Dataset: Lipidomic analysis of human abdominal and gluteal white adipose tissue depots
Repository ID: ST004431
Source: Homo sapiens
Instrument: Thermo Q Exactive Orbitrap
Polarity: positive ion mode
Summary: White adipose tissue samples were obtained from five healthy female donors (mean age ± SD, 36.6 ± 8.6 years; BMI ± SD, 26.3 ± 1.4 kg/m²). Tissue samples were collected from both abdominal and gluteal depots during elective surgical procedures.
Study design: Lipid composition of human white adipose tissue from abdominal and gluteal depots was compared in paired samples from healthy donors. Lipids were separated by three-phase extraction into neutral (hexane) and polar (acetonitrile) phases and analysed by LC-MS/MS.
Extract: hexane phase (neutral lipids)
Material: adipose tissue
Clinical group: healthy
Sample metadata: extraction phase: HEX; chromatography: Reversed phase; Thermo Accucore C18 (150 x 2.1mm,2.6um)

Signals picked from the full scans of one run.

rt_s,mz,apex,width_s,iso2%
62,294.2641,2.0e5,8,-
62,336.3111,1.9e5,11,-
62,332.3314,1.9e5,16,-
62,285.1333,1.9e5,13,-
62,382.2587,1.9e5,8,-
62,265.1803,1.8e5,13,-
62,337.2005,1.7e5,14,-
62,362.2887,1.7e5,8,-
62,504.3205,1.6e5,11,-
62,328.2484,1.6e5,32,-
62,255.1958,1.6e5,11,-
62,295.1896,1.6e5,19,-
62,329.2800,1.5e5,16,-
62,548.3470,1.5e5,11,-
62,404.3374,1.4e5,8,-
62,253.1436,1.3e5,16,-
62,363.3103,1.2e5,8,-
62,592.3734,1.1e5,8,-
62,332.2798,1.1e5,11,-
62,492.3647,1.1e5,21,-
62,774.5487,1.1e5,19,-
62,270.3159,1.0e5,11,-
62,302.2330,1.0e5,16,-
62,341.2689,9.5e4,14,-
62,390.3218,9.3e4,13,-
62,400.2702,9.0e4,19,-
62,358.2952,8.8e4,8,-
62,323.1853,8.7e4,8,-
62,484.3461,8.6e4,22,-
62,285.2062,8.5e4,73,-
62,386.2542,8.4e4,24,-
62,448.2916,8.3e4,11,-
62,267.1595,7.9e4,35,-
62,359.2052,7.7e4,16,-
62,358.2230,7.3e4,22,-
62,402.3585,6.6e4,13,-
62,344.2432,6.5e4,24,-
62,295.1534,6.3e4,19,-
62,316.2485,6.3e4,21,-
62,750.6250,5.9e4,198,-
62,279.1956,5.8e4,35,-
62,332.2435,5.6e4,21,-
62,314.2327,5.6e4,32,-
62,312.2174,4.8e4,19,-
65,284.3315,1.0e6,24,-
65,330.3369,3.8e5,16,-
65,318.1916,1.8e5,11,-
65,297.1697,8.5e4,22,-
65,429.1219,8.1e4,11,-
65,356.3892,6.9e4,24,-
65,301.1647,6.5e4,14,-
65,275.2587,5.9e4,16,-
67,325.2377,3.3e4,16,-
70,298.2018,6.8e5,11,-
70,310.2018,4.5e5,11,-
70,293.1750,1.9e5,11,-
70,338.2329,1.8e5,11,-
70,326.2329,1.5e5,19,-
70,269.1751,8.8e4,24,-
70,274.2018,6.4e4,19,-
70,302.1965,5.7e4,24,-
70,280.8383,4.9e4,16,-
70,328.8205,4.2e4,11,-
73,328.1337,2.7e5,11,-
73,342.2280,2.3e5,11,-
73,370.2591,8.3e4,24,-
73,368.8227,6.9e4,182,-
73,307.2482,6.0e4,13,-
73,425.3168,5.9e4,11,-
73,353.1944,5.8e4,16,-
73,326.8233,3.6e4,24,-
73,296.2306,3.6e4,99,-
73,342.8084,3.5e4,16,-
73,282.8353,3.3e4,16,-
73,330.8352,3.1e4,13,-
78,283.1908,3.5e5,11,-
78,300.2173,1.7e5,11,-
78,268.8648,5.7e4,54,-
78,342.3003,5.7e4,136,-
78,385.8126,5.1e4,123,-
78,336.8521,5.0e4,86,-
78,286.8469,3.6e4,13,-
78,328.0816,3.1e4,19,-
81,323.2219,3.5e5,11,-
81,356.2436,3.4e5,13,-
81,299.1758,1.0e5,13,-
81,696.5788,3.5e4,13,-
81,765.6442,2.9e4,11,-
83,348.2383,1.3e6,13,-
83,309.2063,2.3e5,22,-
83,316.1544,1.6e5,13,-
83,334.2228,1.1e5,16,-
83,384.2749,9.7e4,24,-
83,286.9489,6.0e4,171,-
83,791.5925,3.7e4,22,-
86,629.5553,6.3e4,235,-
86,283.2269,5.7e4,174,-
86,725.6132,5.2e4,107,-
86,825.7739,4.5e4,118,-
86,270.8618,4.5e4,35,-
86,369.8276,4.4e4,72,-
86,319.2255,4.2e4,24,-
86,628.4997,3.0e4,35,-
86,396.8469,2.8e4,22,-
89,337.2373,4.5e5,11,-
89,281.1750,3.6e5,13,-
89,336.2536,3.6e5,11,-
89,339.2168,3.1e5,14,-
89,350.8928,1.6e5,110,-
89,284.8499,1.1e5,104,-
89,284.9081,8.4e4,107,-
89,319.8799,7.2e4,75,-
89,476.8392,6.3e4,72,-
89,466.3641,6.2e4,91,-
89,502.4110,6.0e4,110,-
89,338.8491,5.9e4,30,-
89,297.8979,5.5e4,62,-
89,601.3943,4.6e4,40,-
89,736.6095,4.3e4,75,-
89,624.9445,4.2e4,54,-
89,663.4547,4.1e4,48,-
89,294.8675,4.1e4,59,-
89,497.4251,4.0e4,62,-
89,668.5469,4.0e4,43,-
89,333.3347,4.0e4,22,-
89,424.8372,3.7e4,62,-
89,437.8156,3.6e4,22,-
89,342.9628,3.5e4,38,-
89,370.1291,3.3e4,24,-
89,369.2641,2.8e4,22,-
92,337.2011,3.4e5,11,-
92,325.2013,1.5e5,40,-
92,354.2278,1.4e5,16,-
92,267.9179,7.7e4,182,-
92,361.1992,7.2e4,19,-
92,280.8906,6.7e4,219,-
92,340.8639,5.7e4,89,-
92,267.2322,4.8e4,126,-
92,367.8832,4.7e4,56,-
92,668.4691,4.5e4,30,-
92,557.3675,4.4e4,43,-
92,352.8370,3.7e4,48,-
92,313.9032,3.5e4,24,-
92,711.5057,2.9e4,24,-
94,293.1753,1.1e6,11,-
94,312.2538,6.2e5,11,-
94,338.2328,3.8e5,11,-
94,265.2166,6.6e4,99,-
94,281.2113,6.5e4,59,-
94,408.8514,6.1e4,86,-
94,440.3180,5.3e4,120,-
94,306.2429,3.9e4,110,-
97,335.1258,1.2e6,11,-
97,313.1438,1.2e6,11,-
97,358.2017,1.1e6,11,-
97,351.0998,6.3e5,11,-
97,323.9320,4.2e4,80,-
97,353.8423,3.8e4,38,-
97,373.2757,2.9e4,22,-
97,329.8886,2.8e4,13,-
100,302.3058,4.6e5,11,-
100,372.2749,4.9e4,11,-
100,513.3403,3.0e4,24,-
102,269.2480,2.4e5,14,-
102,314.3057,5.4e4,11,-
102,435.8708,5.4e4,115,-
102,900.8022,3.7e4,67,-
105,362.8661,1.3e5,384,-
105,270.2147,5.1e4,48,-
108,267.1724,8.9e5,11,-
108,337.2740,4.1e4,19,-
108,425.8416,3.7e4,40,-
108,262.9262,3.7e4,78,-
108,670.5626,3.3e4,59,-
108,321.2420,2.8e4,13,-
110,324.2173,1.3e6,11,-
110,317.1154,7.1e5,11,-
110,255.2322,7.7e4,64,-
110,341.2328,4.2e4,24,-
110,460.3641,3.0e4,24,-
110,381.2618,2.8e4,24,-
110,344.2993,2.8e4,27,-
113,444.3094,4.0e5,11,-
113,421.2332,4.0e5,11,-
113,488.3590,9.9e4,24,-
113,418.8805,8.8e4,155,-
113,273.1852,8.4e4,13,-
113,295.8838,7.3e4,221,-
113,532.3852,4.6e4,30,-
113,288.2900,3.2e4,64,-
116,444.3324,1.7e5,16,-
116,336.1958,9.1e4,13,-
116,257.1750,4.3e4,11,-
116,337.2003,3.5e4,13,-
116,352.3061,3.2e4,11,-
116,257.0999,2.9e4,19,-
118,400.3061,9.6e4,19,-
118,732.5481,5.4e4,16,-
118,327.2168,5.2e4,19,-
118,492.8662,4.2e4,80,-
